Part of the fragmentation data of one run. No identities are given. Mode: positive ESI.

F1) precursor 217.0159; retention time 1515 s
95.1281 [346] / 114.1290 [362] / 115.0254 [739] / 119.0942 [317] / 129.0864 [824] / 133.0951 [597] / 145.1427 [331] / 149.0988 [1157] / 155.0435 [5127] / 156.0373 [887] / 157.1223 [10000] / 158.0895 [573] / 160.9974 [543] / 173.0301 [7671] / 175.0704 [1614] / 175.9987 [2798] / 189.1349 [398] / 199.0659 [4900] / 200.1116 [699]

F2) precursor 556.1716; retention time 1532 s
223.2343 [531] / 283.2043 [387] / 296.3051 [488] / 297.3309 [682] / 299.1888 [421] / 311.2079 [878] / 313.1180 [450] / 336.2203 [338] / 351.3545 [556] / 369.3893 [484] / 372.3392 [670] / 373.1658 [1644] / 379.3725 [323] / 381.2782 [714] / 410.4211 [330] / 415.4062 [919] / 416.3012 [1197] / 438.4534 [357] / 439.3885 [348] / 471.0901 [686] / 474.3800 [324] / 483.4878 [399] / 495.4281 [1111] / 496.4292 [720] / 498.2863 [325] / 506.6014 [346] / 513.4399 [3840] / 514.4830 [333] / 520.7692 [641] / 524.4486 [381] / 526.4742 [408] / 528.5137 [450] / 537.5145 [2974] / 538.4137 [10000] / 539.3812 [5278] / 547.6506 [786]

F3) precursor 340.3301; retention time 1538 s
112.0810 [341] / 123.0892 [337] / 172.0194 [350] / 186.0935 [786] / 196.0838 [341] / 213.1481 [409] / 225.1021 [315] / 228.0768 [403] / 239.2467 [439] / 242.1605 [541] / 266.3160 [791] / 269.1661 [693] / 270.1271 [563] / 279.2419 [326] / 280.1976 [796] / 298.2210 [944] / 309.3560 [687] / 312.3683 [2510] / 322.2766 [10000] / 323.1921 [1748] / 325.0674 [609]

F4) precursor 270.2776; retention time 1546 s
59.9535 [60] / 74.0870 [169] / 88.0784 [1143] / 97.0343 [64] / 100.1226 [409] / 102.0000 [1177] / 111.1017 [97] / 116.0778 [587] / 135.1349 [73] / 144.1756 [189] / 149.1093 [166] / 152.0595 [145] / 156.1253 [133] / 172.2025 [406] / 186.2315 [339] / 200.2248 [331] / 209.2007 [63] / 210.2051 [166] / 214.2187 [427] / 217.1980 [57] / 228.1647 [314] / 234.7847 [102] / 237.1820 [105] / 252.1835 [484] / 253.1858 [507] / 268.2745 [58] / 270.2762 [10000]

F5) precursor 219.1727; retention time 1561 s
79.0375 [340] / 85.0675 [455] / 93.0552 [581] / 101.0938 [734] / 107.1399 [4604] / 119.0466 [333] / 121.0814 [9404] / 135.1096 [8247] / 137.1274 [648] / 140.9594 [459] / 143.1048 [457] / 149.1135 [5220] / 151.1969 [827] / 157.1655 [473] / 159.0452 [1042] / 162.0950 [1342] / 175.2170 [1249] / 177.1174 [2769] / 177.9711 [1410] / 187.1044 [1053] / 191.1449 [1848] / 201.1679 [10000] / 202.1984 [2177] / 203.2268 [2952]

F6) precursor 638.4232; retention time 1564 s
184.0728 [2418] / 337.0223 [361] / 393.0859 [813] / 394.0888 [723] / 470.1176 [316] / 525.1796 [1000] / 526.1814 [3323] / 581.2397 [1600] / 582.2440 [10000]

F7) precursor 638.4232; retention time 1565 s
526.3361 [338] / 581.3853 [1766] / 582.3190 [10000] / 583.2828 [396] / 620.7260 [468]

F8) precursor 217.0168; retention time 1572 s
95.1216 [328] / 115.0021 [928] / 119.0663 [365] / 123.0927 [464] / 129.0592 [970] / 133.0827 [464] / 155.0830 [5347] / 157.0834 [10000] / 173.0582 [6567] / 175.1249 [3506] / 176.0191 [2185] / 181.1651 [611] / 199.1882 [6685] / 200.2462 [546]

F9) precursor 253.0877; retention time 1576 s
59.0775 [2566] / 83.0984 [342] / 85.0903 [316] / 109.1238 [412] / 123.1503 [317] / 125.0603 [346] / 128.9236 [331] / 137.0090 [667] / 138.0034 [762] / 151.0685 [822] / 154.9730 [466] / 165.0742 [529] / 168.9568 [554] / 177.0453 [731] / 179.0949 [612] / 193.0590 [3857] / 194.0609 [421] / 195.0341 [5005] / 196.1999 [1503] / 197.0747 [752] / 207.1836 [648] / 209.1876 [406] / 210.9590 [6270] / 217.0773 [1178] / 218.2072 [353] / 235.1625 [10000] / 236.0811 [2247]

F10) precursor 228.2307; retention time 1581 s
97.1021 [356] / 151.1390 [310] / 175.0978 [3889] / 193.0910 [9492] / 210.1669 [1675] / 211.1242 [10000]

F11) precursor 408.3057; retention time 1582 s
220.1116 [1531] / 221.1098 [10000] / 222.1039 [1732] / 248.1861 [1000] / 249.1277 [3391] / 250.1480 [9995] / 266.1511 [7842] / 267.2282 [707] / 294.1637 [693] / 334.3568 [625] / 348.2765 [485] / 362.3199 [6631] / 390.3224 [1204] / 391.3810 [603] / 406.2909 [2323]

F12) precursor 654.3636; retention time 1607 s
195.0786 [401] / 461.0414 [369] / 510.4746 [566] / 511.3557 [1296] / 569.3337 [1315] / 578.4984 [328] / 593.3340 [690] / 594.6048 [301] / 595.3303 [728] / 596.5754 [709] / 610.7224 [482] / 636.5862 [2646] / 637.4402 [10000]

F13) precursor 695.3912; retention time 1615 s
150.0435 [328] / 175.8164 [379] / 177.9091 [302] / 350.0133 [358] / 353.1859 [1844] / 373.8153 [304] / 513.2353 [323] / 581.2761 [3088] / 597.7969 [320] / 637.3399 [10000] / 641.8112 [355] / 652.3853 [328] / 688.6677 [409] / 695.3896 [1029]

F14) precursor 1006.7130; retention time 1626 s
241.3016 [1907] / 259.1323 [3547] / 273.1200 [3137] / 277.1635 [9316] / 291.1976 [7148] / 293.1884 [1627] / 295.2190 [10000] / 315.2363 [2433] / 333.3041 [3564] / 347.1639 [1986] / 351.3264 [5078] / 365.1803 [2561] / 369.3220 [1605] / 377.2852 [1707] / 489.4499 [2527] / 505.4034 [1541] / 507.4624 [2072] / 515.4703 [3098] / 517.4512 [4658] / 529.4730 [2220] / 531.3434 [2720] / 533.4617 [3635] / 535.4172 [4741] / 543.4512 [1643] / 549.4687 [3721] / 563.5244 [2067] / 573.4398 [1716] / 623.6638 [4062] / 627.6254 [4575] / 641.5666 [9590] / 645.4957 [7480] / 657.5602 [1476] / 659.5757 [7202] / 663.6019 [1895] / 988.9187 [3076] / 989.8940 [5479]

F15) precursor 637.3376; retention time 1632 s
165.0309 [1324] / 241.0621 [756] / 297.1242 [1191] / 353.1868 [10000] / 393.0859 [559] / 525.1551 [657] / 525.2224 [2350] / 581.2076 [1176] / 581.2838 [9160] / 637.3421 [9722]

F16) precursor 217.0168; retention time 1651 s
111.0365 [758] / 115.0374 [635] / 123.0844 [406] / 129.0196 [589] / 133.0231 [485] / 135.1677 [328] / 154.9951 [4966] / 155.9516 [302] / 157.0405 [10000] / 158.0785 [923] / 159.0480 [374] / 173.0428 [4902] / 173.9669 [356] / 175.1848 [1761] / 175.9628 [3049] / 181.1302 [323] / 189.1070 [735] / 198.1870 [466] / 199.0102 [7954]

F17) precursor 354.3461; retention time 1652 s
102.9913 [10000] / 137.1283 [487] / 175.0141 [5513] / 194.2281 [352] / 239.2281 [347] / 252.2905 [388] / 264.2339 [364] / 267.1215 [591] / 268.9812 [345] / 270.2033 [432] / 282.3352 [413] / 285.0843 [326] / 295.3135 [408] / 313.1498 [309] / 318.3405 [677] / 319.2661 [1941] / 324.3500 [313] / 326.4014 [721] / 336.3336 [8506] / 337.2748 [6948]

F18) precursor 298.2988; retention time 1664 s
242.2338 [302] / 261.2325 [481] / 262.3260 [381] / 263.2380 [5601] / 280.2065 [1333] / 281.2268 [10000]

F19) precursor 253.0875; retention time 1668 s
81.0526 [316] / 95.0760 [353] / 111.0888 [891] / 123.0957 [424] / 125.1459 [356] / 129.0487 [368] / 137.0309 [667] / 138.0645 [595] / 139.1121 [678] / 151.0346 [807] / 165.2093 [385] / 169.0180 [1300] / 177.1094 [496] / 178.1631 [759] / 189.1843 [900] / 193.0581 [5225] / 195.0218 [5254] / 196.1439 [2178] / 207.1395 [1757] / 210.9716 [7480] / 217.2318 [1107] / 221.1309 [400] / 235.1768 [10000] / 236.1388 [2935]

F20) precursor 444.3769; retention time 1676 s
123.0601 [644] / 134.0135 [394] / 188.1209 [1286] / 202.1883 [336] / 205.1882 [679] / 219.1142 [339] / 226.0396 [799] / 229.1138 [783] / 257.2224 [408] / 260.1324 [374] / 285.2633 [400] / 286.2022 [459] / 300.2984 [5506] / 304.2846 [435] / 310.2364 [404] / 311.2727 [4716] / 318.1727 [421] / 325.3791 [2888] / 339.2779 [347] / 340.2501 [588] / 350.1724 [846] / 356.3483 [436] / 359.0807 [749] / 360.0376 [849] / 363.4054 [364] / 367.2503 [387] / 370.3667 [557] / 384.1989 [1269] / 385.3065 [622] / 386.4099 [1309] / 388.3311 [1881] / 400.3827 [735] / 408.4630 [632] / 416.2453 [481] / 426.3515 [10000] / 427.3636 [4219]

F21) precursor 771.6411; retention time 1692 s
184.0908 [2678] / 295.3300 [2091] / 369.1983 [1419] / 379.1703 [1095] / 436.3391 [1002] / 471.4996 [1076] / 577.2831 [1076] / 609.6375 [1058] / 620.4243 [1538] / 629.4771 [1737] / 630.6314 [1113] / 631.5076 [1169] / 647.8616 [1435] / 662.2067 [1388] / 668.3889 [1071] / 669.6986 [1137] / 673.6804 [2381] / 683.4026 [1253] / 686.4064 [2370] / 687.2738 [3093] / 689.5706 [1146] / 700.4722 [1591] / 701.9807 [2685] / 710.8146 [1658] / 711.4409 [1459] / 712.2437 [3288] / 713.2964 [2172] / 727.2447 [1652] / 728.0059 [1948] / 729.6801 [1096] / 735.6197 [1519] / 736.5081 [1621] / 753.6482 [10000] / 754.6212 [4587] / 755.6613 [1374] / 762.8022 [3849]

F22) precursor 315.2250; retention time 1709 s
111.0161 [449] / 116.9993 [4689] / 128.9643 [717] / 130.0989 [715] / 149.0764 [1051] / 151.1153 [645] / 163.1194 [607] / 177.1000 [468] / 183.1143 [690] / 185.0721 [466] / 187.0778 [1761] / 189.1113 [1247] / 195.1722 [549] / 199.2386 [1161] / 203.1738 [789] / 205.2035 [596] / 209.1736 [673] / 212.1995 [713] / 213.1619 [850] / 229.0198 [620] / 230.0317 [622] / 231.1199 [2396] / 241.1324 [1277] / 254.1891 [477] / 255.2559 [2275] / 255.9692 [542] / 257.1586 [735] / 259.3040 [1319] / 269.2079 [1543] / 271.0574 [931] / 272.1694 [909] / 283.1508 [647] / 284.1083 [860] / 287.3448 [982] / 297.3508 [10000] / 298.2412 [1338]

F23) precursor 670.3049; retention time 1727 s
270.2807 [388] / 480.1917 [375] / 585.2192 [1029] / 585.9736 [401] / 607.4825 [338] / 610.3948 [765] / 611.6086 [457] / 612.9265 [416] / 614.2968 [2240] / 626.8422 [828] / 640.4846 [320] / 652.5934 [2087] / 653.4383 [10000]

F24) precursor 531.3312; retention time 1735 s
197.1245 [913] / 207.1210 [648] / 217.0862 [606] / 245.2577 [582] / 262.9350 [717] / 313.2441 [624] / 339.1845 [698] / 361.3967 [1180] / 370.3803 [780] / 387.3773 [1450] / 389.3298 [582] / 391.9193 [585] / 402.9658 [828] / 405.3961 [1157] / 411.2475 [923] / 419.2715 [832] / 443.3809 [1396] / 446.2180 [2589] / 446.9679 [2250] / 449.3763 [1050] / 467.3179 [781] / 471.2787 [3643] / 472.6964 [2153] / 473.5236 [3099] / 475.5212 [1646] / 482.3984 [689] / 485.5349 [1419] / 487.2838 [820] / 488.0202 [1274] / 490.4199 [648] / 495.8241 [1644] / 496.5680 [727] / 513.2745 [10000] / 513.9277 [1700] / 514.5367 [2938] / 522.4825 [5051]

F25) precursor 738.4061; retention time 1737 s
135.0803 [359] / 191.1425 [1829] / 213.1243 [5889] / 530.2582 [512] / 532.2775 [296] / 548.2707 [9004] / 738.4059 [10000]

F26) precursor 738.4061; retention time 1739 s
213.0613 [529] / 532.4001 [540] / 548.3312 [10000] / 549.4348 [2804] / 679.0255 [308] / 720.5711 [861] / 721.5741 [429]

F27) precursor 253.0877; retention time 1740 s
59.0819 [2734] / 109.1225 [311] / 123.0455 [908] / 137.0563 [652] / 138.1217 [991] / 139.1673 [558] / 151.1123 [838] / 152.9979 [426] / 155.1135 [321] / 165.0237 [489] / 169.0909 [1189] / 175.0305 [616] / 177.0404 [446] / 179.1773 [403] / 189.1944 [378] / 193.0867 [5000] / 194.0938 [476] / 195.0715 [7666] / 196.2259 [1493] / 197.1753 [754] / 207.2387 [549] / 211.0230 [7017] / 217.2191 [2433] / 234.2650 [390] / 235.1740 [10000] / 236.1798 [1727]

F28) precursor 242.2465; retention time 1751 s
83.0975 [526] / 103.1200 [817] / 125.0827 [316] / 128.1164 [507] / 139.0807 [552] / 149.0434 [536] / 151.0896 [333] / 152.1247 [443] / 169.1028 [646] / 169.9894 [506] / 171.1019 [486] / 173.0764 [504] / 178.1071 [401] / 182.1656 [2496] / 183.0899 [737] / 184.0523 [438] / 185.1141 [438] / 186.1805 [1035] / 189.2250 [737] / 196.1714 [1008] / 200.1820 [1449] / 201.1266 [850] / 206.2144 [1188] / 207.2066 [2389] / 208.2210 [473] / 212.0959 [364] / 215.1382 [413] / 224.2519 [9189] / 225.2007 [10000]

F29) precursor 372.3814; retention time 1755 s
101.9314 [616] / 103.0468 [633] / 123.1154 [637] / 149.0544 [557] / 195.1205 [514] / 233.1953 [500] / 247.1783 [604] / 260.1773 [557] / 261.1516 [520] / 289.0985 [517] / 290.9953 [749] / 295.1504 [486] / 297.3067 [10000] / 300.3121 [2686] / 301.3146 [7348] / 310.3709 [572] / 311.2930 [799] / 313.3172 [1945] / 314.2508 [857] / 315.1652 [1679] / 329.2956 [477] / 336.3371 [1008] / 337.3785 [3248] / 345.3693 [935] / 346.3112 [1469] / 353.7607 [953] / 356.3200 [2696] / 357.1927 [1007]

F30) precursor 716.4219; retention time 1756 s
191.1359 [1656] / 207.1291 [5225] / 270.2819 [740] / 285.3143 [975] / 337.7526 [728] / 341.2061 [909] / 410.2416 [7803] / 433.0344 [1188] / 433.8627 [1052] / 502.6617 [1017] / 508.4501 [1499] / 547.3978 [771] / 548.2661 [4097] / 574.5454 [753] / 598.6374 [872] / 606.1326 [864] / 618.5345 [1180] / 625.0770 [1732] / 631.5594 [2595] / 632.3749 [1237] / 634.3643 [750] / 640.2454 [806] / 653.7072 [1000] / 654.4952 [968] / 655.8278 [735] / 656.5787 [2744] / 657.9148 [1282] / 660.4584 [2852] / 668.5195 [731] / 672.6017 [1196] / 674.4366 [754] / 681.6706 [1526] / 687.2050 [800] / 698.2156 [7754] / 699.5764 [10000] / 707.2732 [1278]

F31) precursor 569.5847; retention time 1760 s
128.9531 [572] / 284.2936 [5469] / 285.2971 [10000] / 286.3004 [5317]

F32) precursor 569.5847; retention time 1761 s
284.2992 [5371] / 285.3049 [10000] / 286.2834 [5527]

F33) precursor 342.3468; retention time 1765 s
128.9524 [301] / 234.1796 [314] / 282.3144 [10000] / 298.3072 [581] / 300.3253 [843] / 324.3249 [8315] / 325.9882 [512] / 326.9842 [435]

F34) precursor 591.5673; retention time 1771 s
306.2800 [5161] / 307.2947 [10000] / 308.3011 [6318] / 340.2977 [346] / 398.3488 [366] / 434.8654 [333] / 437.4282 [339] / 448.3957 [428] / 451.2985 [792] / 464.6690 [337] / 469.5183 [356] / 477.4251 [344] / 489.4120 [688] / 490.4436 [604] / 503.4346 [412] / 505.3833 [983] / 506.2455 [1582] / 507.1409 [1146] / 509.2751 [972] / 515.4332 [372] / 519.3876 [343] / 521.7712 [554] / 529.5869 [366] / 531.4454 [2181] / 532.4546 [1353] / 533.5443 [782] / 534.4551 [354] / 547.4254 [814] / 555.4835 [827] / 556.7601 [469] / 559.6122 [334] / 568.9455 [542] / 573.0065 [590] / 573.6613 [3464] / 574.4593 [4253] / 575.5238 [882]

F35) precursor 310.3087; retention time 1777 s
95.0940 [396] / 97.0847 [466] / 110.9976 [528] / 114.0526 [637] / 123.0363 [513] / 128.0036 [774] / 142.0583 [524] / 149.1526 [372] / 153.1210 [335] / 156.1137 [860] / 167.0752 [650] / 170.0508 [1510] / 177.1418 [328] / 184.0330 [962] / 198.1579 [1116] / 212.2714 [754] / 222.1552 [586] / 226.2612 [1109] / 240.3020 [862] / 247.2220 [464] / 248.9565 [340] / 250.1738 [794] / 251.0907 [510] / 253.1157 [309] / 254.2365 [853] / 264.1395 [312] / 265.2153 [313] / 268.2313 [757] / 274.2474 [437] / 275.3124 [3625] / 292.2391 [3329] / 293.2453 [10000]

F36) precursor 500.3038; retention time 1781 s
120.9489 [451] / 216.9897 [10000] / 227.8071 [401] / 267.1208 [423] / 268.2143 [301] / 310.7327 [342] / 329.2586 [304] / 361.1382 [401] / 363.3065 [337] / 384.4727 [363] / 395.9123 [402] / 401.4730 [920] / 412.3521 [821] / 415.2695 [1781] / 416.1168 [334] / 427.9882 [417] / 440.2530 [1879] / 441.1004 [854] / 442.3522 [1609] / 443.4305 [541] / 444.4283 [1914] / 456.3287 [1063] / 457.3566 [564] / 464.2412 [367] / 469.9967 [327] / 481.4979 [652] / 482.4493 [6611] / 483.4065 [4062]

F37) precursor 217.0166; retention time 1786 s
111.0904 [629] / 115.0836 [411] / 119.0349 [495] / 129.0261 [1763] / 136.1106 [334] / 155.0751 [6025] / 157.0455 [10000] / 158.0189 [424] / 173.1342 [5356] / 175.0052 [1300] / 176.0415 [2233] / 189.1223 [722] / 198.2113 [854] / 199.1528 [7139]

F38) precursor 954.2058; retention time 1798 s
340.2456 [1798] / 552.2191 [505] / 580.2369 [10000] / 598.1414 [4258] / 645.6798 [361] / 670.0074 [660] / 676.2719 [415] / 715.9380 [404] / 727.8002 [448] / 735.5884 [343] / 767.5920 [429] / 831.5178 [690] / 834.5752 [1723] / 835.6360 [364] / 840.9954 [576] / 846.0875 [1625] / 850.4869 [489] / 856.4899 [2297] / 867.4401 [2841] / 868.9782 [1143] / 869.9682 [1303] / 874.8671 [346] / 895.6241 [414] / 896.4293 [954] / 897.1575 [453] / 910.9484 [516] / 918.9791 [462] / 920.5250 [523] / 923.0244 [926] / 923.6525 [489] / 926.5731 [435] / 932.8081 [1073] / 935.7137 [717] / 936.5237 [2212] / 937.4037 [1917] / 941.0760 [579]

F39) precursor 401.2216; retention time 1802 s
201.0602 [447] / 311.3443 [600] / 312.3521 [368] / 343.3876 [305] / 345.2140 [10000] / 346.1649 [868] / 365.2726 [481] / 382.3358 [303] / 383.3615 [2098] / 384.3336 [308]

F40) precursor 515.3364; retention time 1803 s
128.9528 [732] / 161.8506 [303] / 190.2134 [327] / 226.1997 [377] / 256.7155 [321] / 277.8834 [326] / 403.2010 [2059] / 441.2537 [3245] / 444.0286 [323] / 459.2643 [10000] / 503.4089 [379]

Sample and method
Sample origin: Homo sapiens
Instrument: LTQ Orbitrap Velos
Sample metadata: method: lipidomics, positive mode; time: 24 hours; treatment: mock infection; material: Calu-3 2B4 cells
Data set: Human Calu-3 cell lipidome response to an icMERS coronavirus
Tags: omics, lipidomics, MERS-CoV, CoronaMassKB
